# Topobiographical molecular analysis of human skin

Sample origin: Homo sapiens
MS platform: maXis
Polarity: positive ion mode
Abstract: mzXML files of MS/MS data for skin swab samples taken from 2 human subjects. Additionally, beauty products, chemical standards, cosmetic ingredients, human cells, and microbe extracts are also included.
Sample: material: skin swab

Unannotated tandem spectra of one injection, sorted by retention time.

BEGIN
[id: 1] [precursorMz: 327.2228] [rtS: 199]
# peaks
285.2766,100
286.2778,41
303.2909,23
124.1199,16
268.2703,12
183.1143,11
277.1737,11
175.1217,11
95.0847,11
195.0959,11
225.0541,11
311.0463,11
157.1044,10
234.1485,10
292.2078,10
137.1299,10
235.1078,10
235.8827,10
102.0654,9
121.1025,9
179.1410,9
215.1967,9
END

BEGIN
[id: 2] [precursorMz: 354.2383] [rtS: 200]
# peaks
352.2145,100
351.2013,44
147.0997,43
103.0756,42
129.0926,42
193.1227,37
193.0160,33
339.1795,33
276.2623,29
133.0492,28
211.1322,28
191.1286,26
203.1415,26
213.0497,26
263.1669,26
275.1234,26
223.1654,25
241.0929,25
107.0683,24
117.0758,24
192.0725,24
287.1569,24
END

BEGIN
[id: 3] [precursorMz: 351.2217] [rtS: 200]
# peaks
349.1637,100
235.0928,91
293.1374,83
349.1962,72
313.7970,61
215.0742,59
296.7053,54
123.0818,50
139.0362,50
209.0720,50
348.2652,50
193.1206,48
320.2644,48
147.0991,46
277.0890,46
93.0658,43
129.0940,43
267.2041,43
299.2002,43
103.0721,41
139.0034,41
202.1086,41
END

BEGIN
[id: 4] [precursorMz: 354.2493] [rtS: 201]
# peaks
235.0870,100
352.2145,82
193.1223,75
352.1793,74
279.1846,69
103.0754,62
289.1257,52
179.0080,48
148.0243,46
236.0982,46
308.9488,43
298.1352,41
307.1482,41
337.2206,41
173.1153,39
220.9511,39
334.1527,39
350.6997,39
123.0421,38
123.0818,38
194.1249,38
297.0753,38
END

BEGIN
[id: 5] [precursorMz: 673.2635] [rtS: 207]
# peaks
313.0894,100
151.0383,99
181.0480,63
169.0480,28
343.0997,28
343.1499,27
199.0582,17
314.0920,17
277.1023,15
295.0823,15
153.0510,15
271.0971,15
137.0598,14
327.1542,13
332.1568,12
499.6897,12
325.0999,12
533.8024,11
313.1599,11
193.1154,10
429.2271,10
631.5109,10
END

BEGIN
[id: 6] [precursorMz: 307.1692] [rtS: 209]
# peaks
162.0200,100
193.1431,97
251.1033,88
290.1339,88
229.1076,85
305.1674,79
219.1021,76
243.0262,76
103.0399,70
118.0653,67
123.0435,67
134.0417,67
151.0781,67
223.0959,67
229.0745,67
249.0762,67
109.0606,64
113.0602,64
116.0156,64
131.0866,64
149.0978,64
207.1423,64
END

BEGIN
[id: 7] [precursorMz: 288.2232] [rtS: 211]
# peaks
229.1407,100
130.0490,21
127.1401,15
123.0443,14
123.0818,14
132.0525,14
158.1028,14
178.1657,14
286.1871,14
237.1486,14
220.0271,13
269.1557,13
101.0736,12
129.0756,12
131.0547,12
246.1940,12
148.0777,12
156.1117,12
140.1096,11
180.0709,11
216.2041,11
271.1494,11
END

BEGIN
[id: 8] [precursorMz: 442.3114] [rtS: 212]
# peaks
147.0981,100
103.0760,97
173.1183,95
129.0900,81
331.1370,61
133.0872,55
191.1268,41
439.2712,33
136.0541,32
179.1117,29
317.1199,29
425.2735,29
218.1466,28
387.9753,28
423.0914,28
435.2910,28
263.1153,27
391.2574,27
217.1430,26
245.1383,26
359.0176,26
266.9767,25
END

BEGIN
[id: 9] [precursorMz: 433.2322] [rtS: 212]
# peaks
307.1667,100
107.0482,33
131.0472,31
349.1756,29
187.1115,25
189.1263,13
361.1792,13
173.0928,11
379.1927,9
213.1223,8
362.1842,8
350.1822,8
211.1763,8
309.1747,8
107.0866,7
155.0578,7
308.1729,7
380.1982,7
430.1998,7
185.0506,6
199.0788,6
243.0944,6
END

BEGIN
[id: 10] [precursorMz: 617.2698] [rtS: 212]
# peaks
335.1976,100
131.0843,67
318.1663,53
124.9816,48
377.8951,47
311.1753,43
325.8748,43
351.8660,43
219.0196,41
320.1613,41
151.0731,40
307.1645,40
109.1063,38
283.1670,38
336.2031,38
455.1702,38
465.1219,38
299.0696,36
387.1690,36
399.1528,36
450.1747,36
614.2515,36
END

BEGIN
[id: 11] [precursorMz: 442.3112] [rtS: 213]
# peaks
147.1006,100
425.2753,99
103.0759,53
104.0777,33
133.0880,32
173.1147,27
191.1258,27
130.0914,26
426.2665,26
129.0903,26
148.1051,21
221.1427,21
366.2600,21
439.2220,21
218.1407,18
287.1400,18
419.7039,18
405.2315,18
118.0934,17
154.0616,17
331.1332,17
354.1220,17
END

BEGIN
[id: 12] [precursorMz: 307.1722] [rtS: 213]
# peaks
131.0468,100
151.0462,77
159.0792,66
305.1722,61
213.1280,57
290.1329,54
109.1042,45
123.0528,41
154.0838,41
171.0700,41
173.0959,41
287.2983,41
116.0648,39
159.1168,39
167.1069,39
107.0470,38
133.0583,38
139.0737,38
193.0518,38
277.9501,38
113.0623,36
133.0996,36
END

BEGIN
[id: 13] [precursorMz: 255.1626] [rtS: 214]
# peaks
177.1016,100
184.1527,100
170.0466,93
172.0494,76
178.0995,76
101.0915,69
219.2090,69
125.1082,67
153.0201,64
128.0248,60
210.1547,58
155.0255,56
169.0969,47
100.9936,45
105.0373,45
117.0873,45
208.0790,45
209.1156,45
135.0818,44
93.0562,42
133.1134,42
131.0638,40
END

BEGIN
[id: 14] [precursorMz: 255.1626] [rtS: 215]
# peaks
177.1008,100
153.1254,81
170.0444,76
155.0231,63
159.1369,49
213.1098,46
139.1418,42
236.0354,42
194.0061,41
153.1647,39
178.0994,39
226.0783,39
95.0847,37
152.0423,37
152.1134,37
160.1417,37
129.0934,36
135.1214,36
182.1578,36
119.0850,34
145.1000,34
202.1368,34
END

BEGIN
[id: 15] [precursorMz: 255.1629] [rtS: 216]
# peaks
239.2135,100
230.0474,96
123.1171,93
170.0513,93
194.1196,93
151.0975,89
243.1222,89
126.1020,85
153.0207,85
139.1159,81
239.1366,81
253.1358,81
142.0910,78
203.1783,78
231.9208,78
113.0623,74
135.1118,74
160.9931,74
107.0827,70
157.1044,70
159.1424,70
197.1311,70
END

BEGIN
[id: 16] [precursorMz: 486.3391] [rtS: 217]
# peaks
147.1023,100
103.0755,95
390.2027,73
173.1177,71
166.0881,68
161.1294,66
469.2967,63
275.1497,59
281.1945,59
338.1440,59
451.2719,59
469.3354,59
133.0858,56
430.7648,56
287.1736,54
177.1101,51
203.1245,51
128.0608,49
167.1043,49
217.1024,49
375.0366,49
445.8737,49
END

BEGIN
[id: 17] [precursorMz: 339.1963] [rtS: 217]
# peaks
337.1970,100
337.1049,96
322.1574,42
255.0479,17
275.1331,17
185.0131,16
291.1086,15
122.0604,15
276.7018,15
237.1148,14
304.1484,14
184.0678,13
226.0931,13
281.1444,13
285.1825,13
295.2549,13
323.1599,13
107.0868,13
123.0508,13
185.1159,13
211.0780,13
266.0904,13
END

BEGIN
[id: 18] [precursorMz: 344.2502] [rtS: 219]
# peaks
163.0743,100
181.0470,81
129.0651,79
105.0360,77
285.1697,63
130.0499,60
325.2182,60
330.3619,54
317.2649,52
181.1604,50
109.1000,48
123.0817,46
142.1289,46
123.1199,44
327.0781,42
121.0696,40
198.0953,40
225.1874,40
145.0568,38
163.1470,38
165.0878,38
259.1667,38
END

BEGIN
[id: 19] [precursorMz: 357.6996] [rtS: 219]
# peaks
184.0723,100
268.1632,82
348.6779,62
185.0796,61
163.0766,56
348.1706,47
104.1065,46
124.9966,40
179.0467,37
162.0291,27
354.6833,27
356.1203,26
165.0290,25
179.1382,25
207.1794,25
268.2059,25
108.0807,24
192.9966,22
269.1673,22
107.0888,21
116.0166,21
210.1057,21
END

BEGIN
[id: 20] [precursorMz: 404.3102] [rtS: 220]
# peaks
402.2923,100
364.1324,74
304.1103,69
142.0246,67
109.1012,59
159.0742,59
312.1790,59
137.0577,56
163.1064,56
261.1613,56
335.9358,56
346.2792,56
356.9147,56
309.1584,54
343.3479,54
351.2731,54
95.0537,51
209.1530,51
249.1326,51
293.1646,51
356.2690,51
401.2726,51
END

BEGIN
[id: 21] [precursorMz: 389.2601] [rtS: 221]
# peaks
387.1772,100
387.2902,88
329.9284,76
370.1972,76
143.0905,74
105.0719,71
271.1574,71
130.0574,68
148.0460,68
151.1146,68
235.1016,68
235.1718,68
289.2190,65
349.0261,65
383.6561,65
145.0975,62
155.1047,62
160.0863,62
184.1326,62
240.8367,62
294.0946,62
346.2237,62
END

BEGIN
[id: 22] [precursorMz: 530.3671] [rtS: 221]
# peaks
129.0905,100
513.3398,93
147.1017,91
103.0761,88
323.2047,79
459.2750,74
485.0173,67
369.7192,65
133.0858,63
475.2677,63
443.1031,60
319.0416,56
435.4900,56
508.8687,56
514.3282,56
161.1133,53
163.1089,53
191.1241,53
203.0848,53
217.1493,53
498.5037,53
269.0956,51
END

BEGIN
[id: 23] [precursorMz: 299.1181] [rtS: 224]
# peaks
257.2465,100
275.2581,25
258.2490,24
167.1505,19
175.1069,16
183.0577,16
103.0770,15
121.0980,15
233.1668,15
129.0910,14
177.1639,14
211.0592,14
139.1510,13
195.0958,13
227.2005,13
237.0903,13
282.2790,13
125.0948,13
133.0853,13
177.1136,13
263.1280,13
263.1635,13
END

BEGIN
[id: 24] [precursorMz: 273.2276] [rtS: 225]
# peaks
255.2105,100
147.1161,21
161.1321,21
201.1648,19
145.1018,15
159.1159,15
256.2115,11
173.1327,10
185.1316,10
109.1011,9
121.0993,8
91.0538,7
162.1370,6
135.1146,6
133.0993,6
95.0839,6
131.0834,5
119.0842,5
202.1647,5
105.0687,5
107.0848,4
END

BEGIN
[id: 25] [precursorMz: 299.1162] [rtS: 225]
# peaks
257.2475,100
276.2628,35
297.1470,31
255.2074,27
258.2499,23
187.1747,19
261.1249,16
282.2323,16
225.0851,14
239.2400,14
279.1359,13
240.2427,12
288.0907,12
181.0566,11
238.1660,11
116.0608,11
211.1444,11
275.2590,11
103.0761,10
142.0791,10
173.1487,10
174.0708,10
END

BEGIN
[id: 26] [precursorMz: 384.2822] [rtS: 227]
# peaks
323.0883,100
355.1270,80
325.0963,74
119.0850,70
105.0678,67
295.0944,59
337.1071,57
324.9458,54
296.1267,52
123.0421,50
188.1507,48
326.9702,48
332.2002,48
221.0603,46
226.0692,46
309.1723,46
349.1941,46
95.0840,44
247.8507,44
165.0929,43
186.1154,43
99.0426,41
END

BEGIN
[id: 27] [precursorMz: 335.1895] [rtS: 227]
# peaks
149.0605,100
333.1648,98
123.1192,73
125.0927,66
148.9837,61
138.1024,59
150.0631,59
263.0926,59
279.2310,59
320.9514,59
303.1195,54
137.0600,51
329.9501,51
233.0940,49
261.1806,49
177.1269,46
179.0664,46
333.1978,46
END

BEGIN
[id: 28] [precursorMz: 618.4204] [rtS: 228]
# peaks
177.1164,100
601.2167,92
615.2889,77
146.0955,75
601.3736,75
360.2014,70
547.1414,65
435.6768,62
551.6136,62
599.1856,62
609.2969,62
154.1011,60
301.0739,60
367.2401,60
565.3292,60
205.1356,57
321.9317,57
338.1331,57
494.3089,57
561.3324,57
151.0780,55
199.1040,55
END

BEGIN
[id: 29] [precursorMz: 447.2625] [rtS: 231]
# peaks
269.2095,100
251.1999,51
270.2131,22
162.0236,18
430.2261,16
429.2422,12
251.1619,11
431.2222,11
144.0125,10
445.2604,10
393.2527,9
124.0787,8
104.1042,8
344.2310,8
130.9615,7
152.0596,7
152.0866,7
239.1307,7
305.1621,7
412.2295,7
109.1002,7
155.1074,7
END

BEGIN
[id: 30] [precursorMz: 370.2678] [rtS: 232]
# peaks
181.1581,100
271.2011,35
311.1919,28
330.0732,28
357.0128,25
137.0578,25
225.1109,25
316.2710,24
358.1444,24
272.1736,23
109.1002,22
182.1617,22
212.0731,22
220.0508,21
335.1882,21
101.0637,20
131.0867,20
148.1163,20
184.0654,20
241.0160,20
337.2090,20
354.1673,20
END

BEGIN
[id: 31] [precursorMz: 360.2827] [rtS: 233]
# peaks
163.0766,100
105.0346,65
283.1911,53
199.1674,50
343.1859,46
105.0678,44
181.1609,41
298.2209,32
201.1769,31
206.0307,30
290.1428,30
326.1117,30
116.0177,29
309.1635,29
107.0827,28
182.1632,28
199.0984,28
330.9476,28
318.9351,26
336.9423,26
121.1025,25
145.0401,25
END

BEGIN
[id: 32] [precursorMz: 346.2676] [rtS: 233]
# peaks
163.1444,100
344.2420,98
344.2680,89
162.0189,76
287.1870,72
173.1173,68
145.0487,67
164.0765,67
233.1103,63
130.0471,61
323.2599,52
167.1402,50
171.1063,48
181.1195,48
107.0518,46
235.9680,46
123.0795,44
200.1629,43
221.0041,43
309.1599,43
327.2271,43
106.0400,41
END

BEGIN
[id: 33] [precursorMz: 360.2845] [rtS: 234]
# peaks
163.0745,100
105.0322,81
162.0214,63
199.1684,54
358.2603,54
118.0328,41
324.9456,39
109.0668,37
151.1121,36
109.0294,34
127.0772,34
135.0817,34
164.0828,34
181.1583,34
221.9864,34
107.0806,32
177.0951,32
201.1260,32
233.1576,32
295.1933,32
309.1627,29
283.1907,27
END

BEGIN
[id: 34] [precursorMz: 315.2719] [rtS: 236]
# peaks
212.2003,100
213.2039,18
255.1585,8
149.0589,5
275.2367,4
END

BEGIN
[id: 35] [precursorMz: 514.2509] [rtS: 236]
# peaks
497.2141,100
219.0758,31
462.2667,26
281.1119,22
498.2194,21
217.1070,19
126.0206,13
155.0713,12
107.0695,12
323.1718,12
463.2664,12
480.2725,12
133.0869,11
111.0435,10
435.1723,10
112.0456,9
147.0551,9
173.0755,9
261.1292,9
489.2126,8
175.0796,8
337.2503,7
END

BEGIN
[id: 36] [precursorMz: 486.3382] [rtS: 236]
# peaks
147.1000,100
103.0736,55
133.0851,40
257.2327,36
158.9613,33
265.1443,30
235.1534,29
175.1364,26
256.0141,26
144.0743,25
156.0893,25
267.0676,25
429.2859,25
103.0560,24
143.1118,24
195.0847,24
235.7911,24
339.2050,24
483.3899,24
187.1013,23
131.0842,22
218.1113,22
END

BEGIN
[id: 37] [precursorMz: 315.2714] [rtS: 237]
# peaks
212.2005,100
213.2020,21
255.1592,4
END

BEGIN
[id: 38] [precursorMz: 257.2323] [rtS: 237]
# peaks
163.0728,100
161.1301,94
121.1002,70
109.0985,48
133.1012,48
163.1504,48
147.1187,46
175.1450,45
149.1305,44
201.1671,44
135.1168,37
215.1879,35
117.0865,32
219.2059,31
255.1114,31
173.1543,30
189.1643,30
111.0419,29
137.1308,29
150.1361,29
103.0761,26
226.0064,25
END

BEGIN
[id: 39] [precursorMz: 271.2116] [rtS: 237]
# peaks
253.1944,100
213.1622,44
175.1484,39
197.1324,33
147.1171,32
189.1263,31
211.1490,29
105.0683,27
198.1389,25
161.1311,23
159.1160,22
131.0865,21
254.2000,21
139.1135,20
145.1001,20
155.0832,20
181.1100,19
185.1325,19
214.1685,19
143.0867,19
162.1386,19
190.1313,18
END

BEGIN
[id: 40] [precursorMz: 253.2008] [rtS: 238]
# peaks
163.0749,100
197.1323,77
105.0336,39
141.0722,37
171.1135,34
195.1207,32
183.1133,28
211.1461,26
225.1583,20
119.0824,20
135.1155,19
209.1268,19
92.0596,18
123.1147,18
136.1188,18
159.1142,18
189.1572,18
198.1460,18
93.0733,17
115.0538,17
145.1035,17
163.1418,17
END

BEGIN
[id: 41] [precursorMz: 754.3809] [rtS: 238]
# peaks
288.2312,100
271.2064,62
289.2328,39
253.1935,35
290.2363,17
293.1857,14
272.2112,11
123.0816,10
159.0790,10
533.8201,9
311.2005,9
563.3876,8
566.5345,8
195.1049,7
271.1310,7
351.1572,7
582.3254,7
145.0974,7
197.1340,7
203.1073,7
306.2404,7
385.1369,7
END

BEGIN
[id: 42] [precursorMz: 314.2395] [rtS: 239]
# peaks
255.1587,100
256.1628,37
171.1383,22
153.1270,20
149.0578,16
144.1019,7
END

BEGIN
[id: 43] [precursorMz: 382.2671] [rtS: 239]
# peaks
203.1429,100
323.1902,76
108.0166,56
151.0754,53
221.1535,53
277.1781,51
363.2464,51
367.2419,51
95.0846,49
107.0497,49
380.2404,49
138.1000,47
119.0849,44
203.0308,44
329.2172,44
263.1989,42
363.2202,42
365.1964,40
END

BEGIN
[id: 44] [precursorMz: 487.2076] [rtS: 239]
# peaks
325.1428,100
326.1471,37
443.1387,15
199.1263,14
327.1511,14
146.0412,14
117.0693,13
131.0500,13
138.0322,12
171.0777,12
261.1107,11
147.0775,11
168.1044,10
155.0922,9
203.1017,9
146.0930,8
177.1111,8
149.0616,8
190.1155,8
111.0733,8
124.0519,8
125.0578,8
END

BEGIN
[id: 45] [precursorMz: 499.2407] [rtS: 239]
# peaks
261.1073,100
133.0848,34
262.1120,21
102.0673,20
311.2975,18
244.8176,12
302.2269,12
221.1394,10
194.1084,10
142.0909,9
177.1116,9
232.1326,9
415.2635,9
146.0930,9
147.1112,9
199.1277,9
115.0751,9
134.0925,9
272.1173,9
321.1740,9
482.2625,9
109.1000,8
END

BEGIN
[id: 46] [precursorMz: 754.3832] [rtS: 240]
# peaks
288.2305,100
271.2047,68
289.2380,29
253.1965,23
197.1291,14
293.1837,14
175.1498,12
95.0497,11
133.1012,11
211.1450,11
272.2083,9
159.1156,8
306.2440,8
97.0684,7
107.0888,6
208.1104,6
494.7859,6
583.0119,6
93.0698,6
131.0887,6
147.1209,6
157.1017,6
END

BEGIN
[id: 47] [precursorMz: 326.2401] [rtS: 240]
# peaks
267.1573,100
285.2759,61
286.2833,20
137.1337,18
267.2664,17
95.0866,15
291.1943,15
268.1617,14
275.2023,14
171.9734,11
303.2837,11
159.1368,10
171.1089,9
201.1006,9
131.1046,9
145.0974,9
187.0740,9
269.1280,9
103.0539,8
103.0741,8
133.1018,8
165.1238,8
END

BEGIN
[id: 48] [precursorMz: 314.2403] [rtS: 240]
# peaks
255.1586,100
153.1268,14
256.1617,13
171.1371,12
END

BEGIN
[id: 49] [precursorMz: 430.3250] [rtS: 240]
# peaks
389.1832,100
155.0697,99
111.0434,91
217.1064,47
127.0749,41
371.1643,32
243.1252,30
173.0790,29
345.1559,28
133.1087,20
413.2159,20
140.9840,18
183.0981,18
191.1807,18
99.0448,17
246.1322,17
308.0930,17
91.0514,16
97.1057,16
327.1355,16
101.0606,16
312.2070,16
END

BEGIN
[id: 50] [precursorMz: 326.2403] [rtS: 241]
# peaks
267.1575,100
285.2775,67
268.1583,33
109.1021,14
123.1156,14
147.1137,12
267.2648,12
286.2804,12
144.1028,11
265.2478,10
268.2676,8
324.1981,8
309.2057,7
183.1357,7
247.2562,7
303.2893,7
125.0992,7
201.1880,7
304.2939,7
111.0805,6
163.1063,6
191.1009,6
END

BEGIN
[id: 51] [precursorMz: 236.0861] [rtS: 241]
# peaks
163.0755,100
155.0694,70
145.0164,46
105.0325,42
214.0847,40
141.0217,29
111.0419,24
159.0287,24
181.0339,21
117.0904,19
217.1038,18
139.0063,16
173.0563,15
225.0937,14
229.1254,14
127.0727,13
101.0606,12
107.0209,12
160.0334,12
221.0277,12
229.0723,11
146.0209,11
END

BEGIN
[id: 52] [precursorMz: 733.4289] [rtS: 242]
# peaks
301.2113,100
130.0490,33
302.2148,22
129.0639,21
91.0551,19
137.1315,16
299.2021,14
271.2054,13
434.6810,12
124.0718,11
335.7023,11
179.1009,11
284.1559,11
511.3110,11
598.3774,10
650.8616,10
654.4780,10
192.0971,10
174.0655,9
253.1914,9
314.1842,9
428.2717,9
END

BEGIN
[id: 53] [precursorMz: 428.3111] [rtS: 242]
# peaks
225.1815,100
118.0976,66
267.1941,57
135.0820,55
145.0495,55
231.1794,55
244.0778,55
117.0886,51
348.9441,51
421.1711,51
249.1135,49
101.0955,47
105.0698,47
207.1730,47
220.2274,47
254.1120,47
91.0570,45
103.0377,45
261.1033,45
278.2217,45
175.1321,43
187.0468,43
END

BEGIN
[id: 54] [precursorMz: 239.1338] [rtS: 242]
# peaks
163.0754,100
105.0331,15
164.0781,11
117.0914,8
END

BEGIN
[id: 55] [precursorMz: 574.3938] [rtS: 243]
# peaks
147.1037,100
146.0964,54
300.1880,44
119.0806,42
177.1119,42
124.0830,41
133.0855,41
239.0874,41
265.1676,41
231.7725,39
262.1165,39
112.9925,37
243.1563,37
451.2339,37
190.1129,36
233.7805,36
294.8554,36
477.1725,36
486.4151,36
103.0759,34
179.0026,34
221.0013,34
END

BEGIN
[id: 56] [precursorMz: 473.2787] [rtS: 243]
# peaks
295.2269,100
277.2152,76
471.1642,66
261.1067,61
239.1278,37
296.2302,33
456.2430,29
259.2012,18
163.0763,16
163.1131,16
455.2452,12
161.1345,11
238.1048,11
295.2858,11
213.1136,10
255.0544,10
448.0048,10
162.0190,10
278.2155,10
95.0518,9
381.2223,9
124.0786,9
END

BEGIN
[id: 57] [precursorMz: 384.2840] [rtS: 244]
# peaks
223.1692,100
325.2012,50
205.1586,37
224.1718,18
326.2038,12
144.1017,9
163.1471,8
END

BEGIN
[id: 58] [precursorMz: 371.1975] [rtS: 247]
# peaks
255.2114,100
353.1769,59
273.2221,26
147.1154,21
354.1778,20
135.1169,14
369.2304,14
199.1497,14
256.2143,14
161.1299,14
105.0717,12
159.1176,10
133.1016,10
203.1811,8
240.1847,8
147.0741,8
162.1338,7
274.2233,6
91.0533,6
254.1989,6
355.1729,6
200.1544,6
END

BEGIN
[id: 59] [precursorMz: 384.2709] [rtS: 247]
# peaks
384.2734,100
223.1685,7
224.1700,3
125.0978,3
209.1299,3
195.0291,2
352.1827,2
150.1044,2
258.1562,2
278.9784,2
357.1174,2
151.0437,2
195.1722,2
223.2293,2
247.1719,2
91.0533,2
107.0497,2
142.1080,2
205.1591,2
273.2237,2
382.2518,2
123.0420,2
END

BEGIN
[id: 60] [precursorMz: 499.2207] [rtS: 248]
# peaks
261.1080,100
376.2220,45
433.1646,45
177.1095,42
415.1569,42
367.8712,38
210.1143,37
146.0942,35
221.1401,35
480.2664,35
285.1355,34
265.0828,32
123.0861,31
209.0839,31
213.1338,31
238.1660,31
319.2333,31
417.1619,31
481.2753,31
124.0807,30
163.0759,30
193.0684,30
END

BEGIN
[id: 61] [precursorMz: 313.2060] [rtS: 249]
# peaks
149.0596,100
149.1365,54
255.1595,38
293.2043,37
181.0881,31
295.2262,29
278.2169,28
173.1189,25
195.1347,22
123.0773,21
133.1018,21
139.1065,21
152.0643,21
153.1239,21
129.0684,19
129.9689,19
142.1668,19
241.1916,19
259.1954,19
311.3188,19
149.0249,18
155.1431,18
END

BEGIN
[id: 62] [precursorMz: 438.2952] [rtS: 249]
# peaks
131.0819,100
436.2745,84
121.0674,81
125.0593,77
377.1482,77
137.0611,74
172.0804,74
188.1033,74
251.8637,74
146.0978,71
435.2449,71
227.1213,68
416.2447,65
145.0999,61
394.1791,61
415.2434,61
END

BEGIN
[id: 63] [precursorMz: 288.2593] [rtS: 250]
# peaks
252.2322,100
222.2224,16
270.2409,11
253.2359,11
250.1535,10
232.1994,9
177.0941,9
233.2306,9
98.0602,8
138.0884,8
157.0994,8
223.1017,8
223.2354,8
107.0724,8
156.1663,8
165.0929,8
193.1209,8
217.1933,8
219.0755,8
234.2210,8
261.1260,8
110.1033,7
END
